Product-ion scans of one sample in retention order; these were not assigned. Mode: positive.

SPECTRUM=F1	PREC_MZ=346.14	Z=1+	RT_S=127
#m/z;Int.
159.0803;58
175.0753;61
185.0961;56
203.0700;56
213.0910;70
225.1269;62
249.0753;84
253.1221;81
281.1169;68
299.1274;100

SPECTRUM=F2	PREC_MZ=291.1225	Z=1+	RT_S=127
#m/z;Int.
81.0703;54
95.0495;70
109.0651;64
121.0649;59
137.0596;90
157.1014;38
171.1167;41
185.0960;41
199.1116;100
227.1066;41

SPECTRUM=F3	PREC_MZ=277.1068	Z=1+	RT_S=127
#m/z;Int.
97.0651;41
107.0493;38
121.0649;56
125.0597;37
147.0803;100
153.0544;37
157.1011;61
185.0960;87
193.0859;54
213.0908;44

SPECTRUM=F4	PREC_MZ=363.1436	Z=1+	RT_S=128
#m/z;Int.
95.0494;49
97.0651;87
137.0596;54
149.0961;52
163.0752;100
177.0908;67
205.0862;60
299.1277;57
345.1326;52
363.1438;64

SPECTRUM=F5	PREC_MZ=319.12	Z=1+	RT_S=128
#m/z;Int.
95.0494;59
121.0649;61
133.0646;65
137.0597;65
149.0599;66
177.0547;96
199.1118;76
213.0912;65
217.0496;87
227.1070;100

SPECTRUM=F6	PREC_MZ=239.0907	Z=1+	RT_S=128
#m/z;Int.
95.0495;40
109.0652;20
111.0443;25
137.0596;29
138.0675;22
139.0389;26
153.0546;13
177.0540;18
193.0860;60
239.0891;100

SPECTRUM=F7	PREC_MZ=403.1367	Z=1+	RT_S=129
#m/z;Int.
64.0154;20
64.0191;16
317.1093;2
403.1363;100

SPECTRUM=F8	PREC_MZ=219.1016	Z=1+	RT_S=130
#m/z;Int.
131.0855;33
141.0699;15
145.1013;15
157.0646;17
159.0804;32
159.1167;19
174.0675;43
189.0909;100
201.0909;40
219.1015;45

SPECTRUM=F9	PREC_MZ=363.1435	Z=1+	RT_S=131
#m/z;Int.
95.0496;68
97.0651;100
149.0960;70
163.0751;98
177.0908;83
205.0862;63
253.1224;72
299.1271;64
345.1323;56
363.1441;76

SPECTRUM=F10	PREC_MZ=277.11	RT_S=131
#m/z;Int.
79.0547;40
97.0651;57
107.0494;40
121.0650;48
125.0597;42
147.0803;100
157.1010;58
185.0960;86
193.0859;49
213.0909;43

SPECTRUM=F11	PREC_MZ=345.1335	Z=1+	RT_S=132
#m/z;Int.
114.0916;62
147.0804;56
175.0750;56
185.0961;56
213.0909;60
249.0751;71
253.1221;85
281.1171;59
299.1276;100
345.1325;75

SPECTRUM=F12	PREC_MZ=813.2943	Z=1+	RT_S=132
#m/z;Int.
64.0711;18
64.0748;8
173.0969;2
209.1649;2
403.1366;79
404.1398;10
433.1473;100
434.1501;10
705.8091;2

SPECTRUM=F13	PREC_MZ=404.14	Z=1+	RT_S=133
#m/z;Int.
61.8946;2
63.9365;5
63.9400;29
71.0221;2
90.0380;2
114.0918;28
249.0195;2
359.1086;3
359.1483;3
404.1390;100

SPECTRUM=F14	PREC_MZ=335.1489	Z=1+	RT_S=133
#m/z;Int.
97.0651;100
109.0650;69
111.0442;90
147.0809;67
149.0959;85
159.0804;70
187.1119;79
229.1223;69
243.1381;62
289.1431;70

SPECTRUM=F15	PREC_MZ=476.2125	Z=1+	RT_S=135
#m/z;Int.
85.0288;76
114.0915;24
125.0599;31
127.0753;42
147.0802;26
161.1322;88
205.1223;98
233.1171;100
251.1275;44
261.1122;33

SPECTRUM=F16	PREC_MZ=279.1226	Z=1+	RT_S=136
#m/z;Int.
69.0704;68
81.0704;87
97.0652;42
107.0494;52
109.0649;64
123.0440;66
125.0598;100
127.0753;76
137.0598;45
233.1167;40

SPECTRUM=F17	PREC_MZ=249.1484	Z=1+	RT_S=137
#m/z;Int.
97.0652;46
107.0858;54
119.0857;18
135.0806;17
145.1011;38
161.0959;55
175.1479;26
203.1429;70
231.1375;18
249.1483;100

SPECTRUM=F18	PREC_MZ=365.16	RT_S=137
#m/z;Int.
97.0651;78
109.0650;67
137.0596;34
151.1116;100
165.0546;46
179.1066;53
191.0700;33
197.0960;49
213.0910;54
255.1378;37

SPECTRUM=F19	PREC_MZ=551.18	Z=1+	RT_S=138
#m/z;Int.
114.0915;4
153.0181;100
154.0219;3

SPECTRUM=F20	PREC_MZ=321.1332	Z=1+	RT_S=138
#m/z;Int.
97.0651;75
133.0649;39
173.0598;67
177.0545;100
191.0702;65
211.1114;35
215.0704;40
229.1223;48
239.1068;40
257.1172;48

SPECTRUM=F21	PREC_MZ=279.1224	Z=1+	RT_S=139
#m/z;Int.
64.0325;32
107.0493;43
135.0441;100
147.0803;61
159.1166;51
177.1272;31
187.1118;75
205.1221;58
215.1067;54
233.1169;36

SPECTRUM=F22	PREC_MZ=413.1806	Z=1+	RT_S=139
#m/z;Int.
64.0877;62
169.0858;67
197.0963;75
213.0911;62
253.1222;87
255.1378;80
271.1325;96
299.1279;87
327.1216;80
395.1693;100

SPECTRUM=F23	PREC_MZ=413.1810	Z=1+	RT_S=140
#m/z;Int.
59.0499;82
109.0651;56
169.0860;71
197.0962;90
213.0912;70
253.1231;78
271.1331;88
299.1281;76
327.1232;84
395.1709;100

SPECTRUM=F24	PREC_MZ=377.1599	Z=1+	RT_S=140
#m/z;Int.
64.0854;27
109.0650;26
137.0598;27
191.1065;28
213.0911;31
219.1013;100
227.1067;60
229.1223;26
253.1220;30
255.1382;28

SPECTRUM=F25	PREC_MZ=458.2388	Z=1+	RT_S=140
#m/z;Int.
87.0377;5
114.0915;35
173.0960;6
343.8286;6
458.2443;100

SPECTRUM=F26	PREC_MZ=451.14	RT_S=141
#m/z;Int.
63.9719;53
63.9755;100
114.0915;23
240.0135;11
289.1407;22
433.1448;18

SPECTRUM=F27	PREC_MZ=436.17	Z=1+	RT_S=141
#m/z;Int.
64.0296;100
64.0333;99
114.0914;76
193.1225;23
215.1044;96
355.1497;28
373.1220;29
374.1673;22
417.1518;26
418.1561;31

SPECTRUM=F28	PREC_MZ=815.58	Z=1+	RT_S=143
#m/z;Int.
64.0786;5
64.0823;2
441.2228;1
441.7616;1
528.6564;1
815.5822;100

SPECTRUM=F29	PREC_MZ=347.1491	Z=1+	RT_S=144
#m/z;Int.
97.0652;99
114.0916;92
169.1012;78
189.0911;68
197.0963;67
213.0913;71
249.0758;87
255.1376;69
283.1331;58
301.1439;100

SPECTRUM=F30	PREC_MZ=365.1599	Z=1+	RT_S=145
#m/z;Int.
95.0496;25
97.0652;86
107.0858;31
109.0652;59
133.1012;24
137.0598;28
151.1118;100
179.1067;45
255.1375;25
301.1433;25

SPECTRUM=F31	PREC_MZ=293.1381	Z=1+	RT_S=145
#m/z;Int.
97.0652;100
137.0597;44
159.0804;26
159.1168;35
161.0595;27
187.0753;35
187.1115;28
201.1274;91
229.1223;32
247.1330;27

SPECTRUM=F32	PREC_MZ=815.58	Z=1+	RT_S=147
#m/z;Int.
63.9796;11
142.1323;1
329.0718;1
405.1548;3
415.1380;1
433.1484;4
462.5427;1
815.5811;100

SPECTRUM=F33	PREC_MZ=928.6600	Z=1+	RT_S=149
#m/z;Int.
927.6587;96
928.6615;100

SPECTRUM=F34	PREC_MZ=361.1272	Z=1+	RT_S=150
#m/z;Int.
64.0807;75
69.0340;99
113.0232;91
137.0593;66
157.1005;53
185.0951;61
201.0908;59
241.1219;100
251.1065;46
315.1219;46

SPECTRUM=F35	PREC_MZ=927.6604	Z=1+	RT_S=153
#m/z;Int.
927.6598;100

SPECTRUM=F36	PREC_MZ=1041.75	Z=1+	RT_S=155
#m/z;Int.
1040.7451;89
1041.7474;100

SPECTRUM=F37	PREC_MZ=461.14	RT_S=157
#m/z;Int.
96.0813;9
114.0914;100
209.1642;10
227.1749;6
228.1595;19
341.2434;7
357.1295;12
399.1402;11
443.1313;22
461.1409;28

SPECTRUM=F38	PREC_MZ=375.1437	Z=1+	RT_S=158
#m/z;Int.
95.0494;86
105.0701;77
109.0650;86
123.0440;100
123.0804;75
135.0804;75
191.1061;100
223.1116;83
251.1063;88
269.1167;78

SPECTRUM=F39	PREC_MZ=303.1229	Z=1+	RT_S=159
#m/z;Int.
97.0653;7
109.0651;7
119.0494;21
137.0597;8
147.0441;100
169.1011;9
179.0702;13
183.0801;7
197.0961;17
225.0909;7

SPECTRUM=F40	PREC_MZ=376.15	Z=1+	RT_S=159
#m/z;Int.
95.0494;100
105.0699;90
109.0649;91
123.0439;92
135.0803;91
147.0802;91
185.0957;76
191.1059;75
195.1162;94
269.1162;74

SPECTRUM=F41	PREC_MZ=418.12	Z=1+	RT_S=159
#m/z;Int.
64.0913;100
76.9993;6
81.8832;7
114.0914;94
199.9993;7
219.0822;7
228.1602;9
258.2123;7
265.7348;6
418.1177;57

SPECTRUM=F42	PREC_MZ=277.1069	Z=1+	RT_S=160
#m/z;Int.
97.0650;57
121.0649;56
133.0284;75
147.0803;100
153.0541;49
157.1010;66
185.0958;84
193.0855;54
213.0907;47
231.1011;49

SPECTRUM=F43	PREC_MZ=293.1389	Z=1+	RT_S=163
#m/z;Int.
81.0705;15
95.0498;16
107.0496;13
109.0653;67
111.0446;11
127.0757;15
137.0600;61
139.0756;72
151.0756;23
155.0705;100

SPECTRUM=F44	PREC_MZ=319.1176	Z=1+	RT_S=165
#m/z;Int.
69.0704;35
97.0651;73
147.0440;100
149.0597;39
165.0545;62
175.0389;65
189.0911;32
193.0495;45
227.1066;28
273.1119;27

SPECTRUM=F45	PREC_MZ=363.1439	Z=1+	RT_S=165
#m/z;Int.
69.0340;56
97.0649;46
113.0234;62
137.0595;42
185.0957;34
201.0909;36
227.1422;30
243.1375;100
271.1317;32
317.1377;66

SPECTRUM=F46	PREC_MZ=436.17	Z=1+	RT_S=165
#m/z;Int.
114.0912;11
303.1197;21
304.1234;10
359.1451;13
373.1621;11
389.1575;7
417.1517;100
418.1552;49
419.2045;15
436.1639;72

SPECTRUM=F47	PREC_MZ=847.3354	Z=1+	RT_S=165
#m/z;Int.
303.1188;5
359.1458;4
373.1623;3
417.1512;21
435.1621;100
436.1653;10

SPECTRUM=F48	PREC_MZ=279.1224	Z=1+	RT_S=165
#m/z;Int.
107.0493;52
121.0648;38
135.0439;100
147.0803;78
159.1165;61
177.1273;38
187.1113;78
205.1220;71
215.1065;69
233.1171;43

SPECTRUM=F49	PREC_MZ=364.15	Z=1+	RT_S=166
#m/z;Int.
69.0340;86
97.0651;66
113.0235;83
137.0596;69
147.0439;79
179.0701;39
201.0904;44
243.1376;100
244.1409;44
317.1378;58

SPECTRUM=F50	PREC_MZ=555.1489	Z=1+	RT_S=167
#m/z;Int.
114.0919;48
227.1752;3
228.1598;18
229.8038;3
245.1860;7
341.1353;4
341.2440;7
385.1267;100
386.1296;10
555.1482;59

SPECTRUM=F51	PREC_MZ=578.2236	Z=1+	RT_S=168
#m/z;Int.
136.0356;8
153.0185;100
383.1328;11
410.8397;9

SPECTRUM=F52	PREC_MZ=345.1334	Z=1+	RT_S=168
#m/z;Int.
121.0652;59
147.0804;100
159.0806;50
175.0754;99
185.0962;56
203.0705;60
213.0912;48
225.0915;49
225.1266;48
253.1223;50

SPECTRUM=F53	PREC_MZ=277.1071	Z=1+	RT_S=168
#m/z;Int.
95.0495;45
97.0652;53
121.0649;43
125.0598;38
147.0804;100
157.1009;63
175.1114;39
185.0962;87
193.0859;40
213.0911;45

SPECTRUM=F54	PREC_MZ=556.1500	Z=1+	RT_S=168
#m/z;Int.
114.0915;61
212.9964;7
227.1757;6
228.1593;20
245.1856;5
341.1359;6
341.2423;9
385.1256;100
386.1288;35
556.1511;24

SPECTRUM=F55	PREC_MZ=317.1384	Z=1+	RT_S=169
#m/z;Int.
57.0342;73
95.0494;37
97.0652;49
137.0596;48
147.0805;38
175.0750;41
193.0857;87
243.1378;38
271.1322;39
317.1385;100

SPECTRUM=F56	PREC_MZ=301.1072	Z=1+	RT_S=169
#m/z;Int.
69.0341;50
97.0651;100
121.0651;74
149.0595;86
177.0547;97
209.0957;67
213.0911;51
227.1066;52
237.0911;66
255.1016;68

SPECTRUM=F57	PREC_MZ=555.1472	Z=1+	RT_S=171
#m/z;Int.
69.0705;4
96.0809;7
114.0912;86
209.1644;6
227.1739;7
228.1581;19
298.9925;4
385.1253;100
386.1286;16
555.1458;53

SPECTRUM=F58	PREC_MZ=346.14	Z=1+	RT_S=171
#m/z;Int.
147.0801;64
159.0801;56
173.0593;88
175.0750;78
185.0594;100
225.1268;73
235.1112;56
253.1217;94
263.1060;64
281.1165;59

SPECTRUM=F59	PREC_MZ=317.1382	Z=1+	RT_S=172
#m/z;Int.
57.0341;100
95.0494;39
123.0802;25
137.0596;30
139.0750;36
163.0752;40
175.0749;31
193.0856;98
255.1372;25
317.1385;85

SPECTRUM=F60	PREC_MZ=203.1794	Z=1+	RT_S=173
#m/z;Int.
81.0703;27
95.0858;33
105.0700;39
107.0857;19
109.1013;25
119.0856;30
133.1010;41
147.1166;100
161.1322;29
203.1791;74

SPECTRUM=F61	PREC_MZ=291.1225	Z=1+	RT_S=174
#m/z;Int.
64.0545;21
159.0801;22
170.0721;20
171.0799;13
187.0748;25
189.0908;15
216.0776;24
231.1010;69
249.1116;100
291.1220;34

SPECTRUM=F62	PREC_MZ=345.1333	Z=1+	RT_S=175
#m/z;Int.
64.0395;57
97.0286;54
121.0649;61
147.0803;89
175.0752;100
185.0963;60
203.0699;58
213.0907;54
225.1263;64
253.1221;74

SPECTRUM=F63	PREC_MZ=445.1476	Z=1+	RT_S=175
#m/z;Int.
96.0811;3
114.0916;42
209.1648;3
227.1738;3
228.1584;3
234.0851;18
341.1343;4
385.1254;79
386.1292;10
445.1457;100

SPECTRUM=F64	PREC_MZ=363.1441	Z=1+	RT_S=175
#m/z;Int.
69.0340;60
97.0651;63
109.0650;61
137.0596;85
147.0804;100
175.0752;74
185.0961;73
193.0858;95
213.0907;67
243.1375;68

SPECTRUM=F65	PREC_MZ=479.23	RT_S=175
#m/z;Int.
63.9091;9
114.0915;28
165.0179;9
183.0285;5
209.1646;5
217.1586;5
228.1595;3
419.2036;100
420.2074;13
479.2234;22

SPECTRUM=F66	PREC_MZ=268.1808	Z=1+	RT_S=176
#m/z;Int.
74.0969;100
175.1228;15
195.0916;48
196.0955;3
268.1806;15

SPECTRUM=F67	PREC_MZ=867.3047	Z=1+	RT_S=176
#m/z;Int.
385.1253;30
386.1293;3
445.1466;100
446.1494;11

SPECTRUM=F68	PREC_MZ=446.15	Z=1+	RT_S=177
#m/z;Int.
63.9075;32
96.0811;3
114.0914;28
153.0181;3
228.1593;4
341.1356;3
385.0757;4
385.1255;100
386.1287;40
446.1493;55

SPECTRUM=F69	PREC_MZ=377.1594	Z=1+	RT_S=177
#m/z;Int.
81.0703;28
95.0493;27
109.0650;88
137.0596;70
155.0701;100
177.0909;23
191.0701;28
203.0702;20
205.0857;78
223.0960;68

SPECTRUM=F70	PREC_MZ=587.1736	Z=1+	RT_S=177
#m/z;Int.
114.0917;20
192.0021;20
193.1228;22
215.1044;54
242.0909;36
341.1346;28
355.1513;34
399.1409;30
417.1519;100
587.1650;35

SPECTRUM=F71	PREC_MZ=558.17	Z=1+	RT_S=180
#m/z;Int.
114.0914;9
153.0184;3
212.9971;13
228.1580;3
325.1407;3
343.1514;8
387.1411;100
388.1452;37
405.1537;3
558.1660;33

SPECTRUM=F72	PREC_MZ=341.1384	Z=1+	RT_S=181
#m/z;Int.
137.0596;100
175.0751;22
187.0751;34
189.0910;20
211.0753;19
239.0700;30
263.1065;38
270.0885;37
271.0958;47
291.1011;74

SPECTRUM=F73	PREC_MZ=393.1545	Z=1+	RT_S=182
#m/z;Int.
97.0651;39
121.0649;57
125.0598;38
147.0803;90
157.1012;67
185.0959;100
193.0857;44
213.0909;66
227.1065;47
273.1116;58

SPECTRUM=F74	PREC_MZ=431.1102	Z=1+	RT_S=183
#m/z;Int.
64.0924;13
64.0959;72
94.8738;6
114.0915;100
153.0180;31
213.1307;6
371.1479;10
380.2537;7

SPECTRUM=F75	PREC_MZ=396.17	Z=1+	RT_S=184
#m/z;Int.
95.0494;74
105.0701;85
109.0649;100
123.0804;69
133.0646;94
147.0803;75
191.0699;72
199.1116;65
213.0907;66
253.1219;84

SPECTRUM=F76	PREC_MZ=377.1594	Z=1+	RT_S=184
#m/z;Int.
83.0495;86
109.0650;97
111.0443;91
123.0805;87
133.0647;97
163.1116;100
199.1118;81
213.0909;81
253.1225;96
377.1573;79

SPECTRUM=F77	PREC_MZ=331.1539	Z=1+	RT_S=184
#m/z;Int.
93.0703;68
95.0496;57
151.0750;30
163.0752;28
175.0755;45
197.0956;40
211.1112;65
239.1068;43
253.1209;29
271.1324;100

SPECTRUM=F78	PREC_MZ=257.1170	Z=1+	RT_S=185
#m/z;Int.
55.0185;49
121.0648;59
129.0697;44
161.0958;89
183.1164;88
197.0959;48
211.1115;100
229.1217;40
239.1063;55
257.1165;87

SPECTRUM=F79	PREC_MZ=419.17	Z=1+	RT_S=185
#m/z;Int.
64.0158;43
114.0915;8
152.0984;4
153.1208;3
161.0592;5
167.0703;22
181.0499;6
209.1660;4
419.1648;100

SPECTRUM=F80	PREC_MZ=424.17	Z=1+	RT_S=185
#m/z;Int.
79.0545;56
95.0494;72
107.0494;52
114.0913;93
137.0596;81
149.0955;62
175.0749;65
191.0702;53
213.0911;54
253.1225;100

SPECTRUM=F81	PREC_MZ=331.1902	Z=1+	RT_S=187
#m/z;Int.
83.0495;39
93.0701;25
95.0858;27
121.0648;41
147.0802;19
175.1114;100
176.1194;34
211.1116;16
269.1890;37
313.1794;19

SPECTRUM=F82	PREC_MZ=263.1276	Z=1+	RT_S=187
#m/z;Int.
81.0702;40
97.0648;28
109.0649;66
127.0752;31
131.0853;100
147.0802;36
159.0798;43
189.1270;46
217.1219;29
263.1268;41

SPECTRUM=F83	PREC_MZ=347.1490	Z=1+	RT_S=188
#m/z;Int.
75.0445;65
97.0650;71
109.0648;60
131.0492;87
185.0596;81
191.0703;74
209.0957;85
213.0909;61
255.1373;66
283.1324;100

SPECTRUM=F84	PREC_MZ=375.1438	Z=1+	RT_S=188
#m/z;Int.
97.0650;62
177.0545;100
191.0703;72
209.0962;66
213.0535;59
214.0624;59
219.0646;84
227.1061;54
241.0497;56
255.1013;80

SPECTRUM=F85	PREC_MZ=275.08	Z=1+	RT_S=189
#m/z;Int.
119.0493;4
120.0526;4
123.0440;4
147.0440;55
148.0473;73
149.0494;8
153.0181;100
154.0214;91
155.0226;17
275.0809;15

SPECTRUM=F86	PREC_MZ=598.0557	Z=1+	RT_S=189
#m/z;Int.
147.0439;40
342.9902;14
345.0040;10
378.9907;18
384.9635;20
471.0157;16
476.9908;19
477.9948;10
479.0077;8
598.0555;100

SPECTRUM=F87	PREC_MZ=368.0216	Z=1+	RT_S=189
#m/z;Int.
81.0702;4
95.0857;4
222.9689;4
226.9635;40
240.9790;4
244.9740;23
326.9943;27
345.0054;100
346.0087;6
363.0161;39

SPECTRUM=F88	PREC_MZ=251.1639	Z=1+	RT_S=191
#m/z;Int.
64.0943;16
107.0857;100
109.1013;12
137.0958;13
175.1112;13
187.1480;11
205.1587;12
215.1428;25
233.1532;13
251.1622;11

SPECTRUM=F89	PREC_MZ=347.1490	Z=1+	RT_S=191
#m/z;Int.
97.0285;50
97.0649;60
135.0442;38
147.0802;48
159.0801;40
175.0752;100
203.0699;49
227.1430;40
255.1376;48
283.1329;43

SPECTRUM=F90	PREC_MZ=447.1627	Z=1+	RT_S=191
#m/z;Int.
102.1319;2
114.0914;14
161.0950;2
209.0393;3
285.0741;9
304.1349;2
373.0605;2
387.1405;50
388.1440;3
447.1621;100

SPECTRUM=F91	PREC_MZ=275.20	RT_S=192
#m/z;Int.
81.0703;72
91.0546;51
93.0701;47
105.0700;90
119.0855;79
131.0854;57
133.1010;100
145.1009;55
147.1166;67
275.1996;82

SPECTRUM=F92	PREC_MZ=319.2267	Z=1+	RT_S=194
#m/z;Int.
95.0859;45
107.0856;38
119.0856;38
147.0801;57
201.1275;37
219.1376;91
227.1416;51
283.2050;91
301.2158;100
319.2255;67

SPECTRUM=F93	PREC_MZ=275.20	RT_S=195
#m/z;Int.
81.0703;64
91.0546;40
95.0858;41
105.0699;95
119.0856;60
131.0852;38
133.1010;100
145.1009;48
147.1166;82
275.1986;85

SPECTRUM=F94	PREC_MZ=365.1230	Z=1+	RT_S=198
#m/z;Int.
55.0549;4
67.0546;7
85.0648;8
203.0338;4
230.0205;6
231.0284;6
233.0442;12
248.0308;49
263.0543;100
264.0574;3

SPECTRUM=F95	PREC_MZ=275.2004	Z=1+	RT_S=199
#m/z;Int.
81.0703;45
91.0544;43
105.0699;81
107.0856;43
119.0855;74
131.0852;33
133.1009;100
145.1008;39
147.1166;70
275.1998;98

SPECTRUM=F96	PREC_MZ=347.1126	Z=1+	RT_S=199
#m/z;Int.
55.0548;7
67.0548;20
85.0650;15
114.0914;7
203.0345;10
230.0210;8
231.0284;7
233.0442;32
248.0310;50
263.0544;100

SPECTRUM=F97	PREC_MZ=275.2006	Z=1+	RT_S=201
#m/z;Int.
81.0704;49
91.0546;47
93.0703;40
95.0859;30
105.0702;74
107.0858;39
119.0857;67
133.1012;100
147.1168;57
275.2004;63

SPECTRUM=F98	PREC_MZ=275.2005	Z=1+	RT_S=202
#m/z;Int.
81.0703;47
91.0546;42
93.0702;39
105.0701;71
107.0856;36
119.0855;75
133.1011;97
145.1009;33
147.1166;67
275.1999;100

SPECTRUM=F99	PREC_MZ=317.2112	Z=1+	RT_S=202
#m/z;Int.
107.0859;20
137.0959;55
161.0959;13
173.0958;13
197.1319;20
198.1850;20
215.1429;100
217.1219;43
299.1994;29
317.2110;14

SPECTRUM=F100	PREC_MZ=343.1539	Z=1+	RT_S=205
#m/z;Int.
137.0596;19
161.0593;100
163.0751;18
175.0750;31
261.0895;15
265.0856;59
265.1217;14
293.1163;36
297.1116;21
311.1270;58

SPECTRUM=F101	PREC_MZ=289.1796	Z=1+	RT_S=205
#m/z;Int.
81.0700;2
95.0854;2
105.0699;2
119.0849;2
135.0442;9
161.0594;3
185.0959;15
187.1113;2
195.0909;2
289.1789;100

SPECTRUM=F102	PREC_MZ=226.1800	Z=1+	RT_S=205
#m/z;Int.
69.0703;35
81.0702;77
83.0858;79
95.0858;61
97.1014;54
107.0855;46
121.1010;38
163.1478;55
180.1742;100
226.1795;37

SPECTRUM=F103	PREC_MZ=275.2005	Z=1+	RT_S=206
#m/z;Int.
81.0703;42
91.0545;45
93.0701;37
105.0700;75
107.0857;32
119.0855;78
131.0853;38
133.1010;98
147.1165;78
275.1999;100

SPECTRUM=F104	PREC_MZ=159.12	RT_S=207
#m/z;Int.
55.9350;86
72.9375;14
90.9479;19
107.9505;15
117.9595;21
128.9506;100
135.9451;50
146.9610;32
153.9555;21
159.1165;43

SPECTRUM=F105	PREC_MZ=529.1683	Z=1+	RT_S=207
#m/z;Int.
66.0442;3
76.0384;3
114.0914;8
153.0176;6
167.0313;32
385.1250;60
529.1677;100

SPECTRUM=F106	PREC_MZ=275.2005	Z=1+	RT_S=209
#m/z;Int.
81.0702;51
91.0546;43
93.0701;47
105.0701;79
119.0856;86
131.0852;38
133.1010;89
145.1006;44
147.1167;70
275.1996;100

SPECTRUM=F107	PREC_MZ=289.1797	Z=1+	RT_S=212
#m/z;Int.
121.1008;9
123.1167;10
137.0595;100
151.0754;7
161.0594;17
163.0751;42
165.1271;80
191.1070;9
203.1063;75
289.1790;7

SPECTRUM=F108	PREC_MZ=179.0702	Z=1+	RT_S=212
#m/z;Int.
105.0700;6
109.0649;2
133.0646;41
134.9561;3
151.0751;7
155.9746;3
161.0594;100
162.0627;4
174.9845;3
179.0702;28

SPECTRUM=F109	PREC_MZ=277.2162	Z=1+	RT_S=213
#m/z;Int.
67.0548;58
79.0546;52
81.0703;72
93.0702;100
95.0858;52
107.0857;71
121.1012;45
135.1168;51
147.1166;35
277.2157;62

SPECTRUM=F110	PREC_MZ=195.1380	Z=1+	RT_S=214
#m/z;Int.
67.0548;52
79.0547;32
81.0703;100
91.0545;33
93.0702;66
95.0859;47
107.0857;36
133.1012;43
135.1167;55
149.1324;26

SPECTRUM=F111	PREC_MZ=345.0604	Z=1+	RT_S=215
#m/z;Int.
257.1170;4
285.0390;13
312.0258;4
313.0339;100
314.0391;13
315.0128;11
329.0289;7
330.0366;91
331.0396;6
345.0601;74

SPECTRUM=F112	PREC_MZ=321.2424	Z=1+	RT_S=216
#m/z;Int.
69.0340;46
81.0703;67
93.0703;43
107.0856;53
109.0651;59
125.0964;47
127.1118;52
133.1012;61
151.1116;100
193.1587;52

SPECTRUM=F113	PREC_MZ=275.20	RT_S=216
#m/z;Int.
81.0703;61
91.0546;51
93.0703;43
105.0702;84
107.0859;49
119.0855;85
133.1011;100
145.1009;41
147.1165;86
275.2003;91

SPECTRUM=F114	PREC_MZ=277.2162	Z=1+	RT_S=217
#m/z;Int.
67.0547;55
69.0704;35
79.0546;42
81.0703;61
93.0702;100
95.0858;47
107.0857;65
121.1012;45
135.1167;47
277.2158;68

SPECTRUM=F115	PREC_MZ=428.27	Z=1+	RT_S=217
#m/z;Int.
64.0566;5
64.0601;27
114.0912;3
185.0100;2
189.0875;2
225.0206;2
240.2957;2
265.2769;2
340.6527;2
428.2701;100

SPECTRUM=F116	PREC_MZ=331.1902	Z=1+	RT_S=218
#m/z;Int.
63.9054;18
109.1012;14
125.0958;16
135.0802;18
163.0751;100
163.1116;8
177.0908;20
189.0905;7
313.1789;6
331.1890;7

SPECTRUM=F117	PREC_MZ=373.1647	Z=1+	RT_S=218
#m/z;Int.
137.0596;100
151.0752;57
157.0645;27
189.0908;47
221.0600;24
221.0954;21
253.0859;28
253.1221;52
267.1013;27
285.1116;37

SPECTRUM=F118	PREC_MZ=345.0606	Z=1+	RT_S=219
#m/z;Int.
64.0079;27
81.0703;3
285.0385;10
313.0337;100
314.0390;12
315.0120;10
329.0298;3
330.0365;87
331.0403;7
345.0602;75

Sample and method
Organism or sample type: Euphorbiaceae
Acquired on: Q-Exactive Plus
Preparation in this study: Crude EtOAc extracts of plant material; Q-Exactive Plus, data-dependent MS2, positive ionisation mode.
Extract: ethyl acetate
Setting: New Caledonia
Method: Q-Exactive Plus, ddMS2, positive mode
Material: plant crude extract
Study: New Caledonian Euphorbiaceae part1
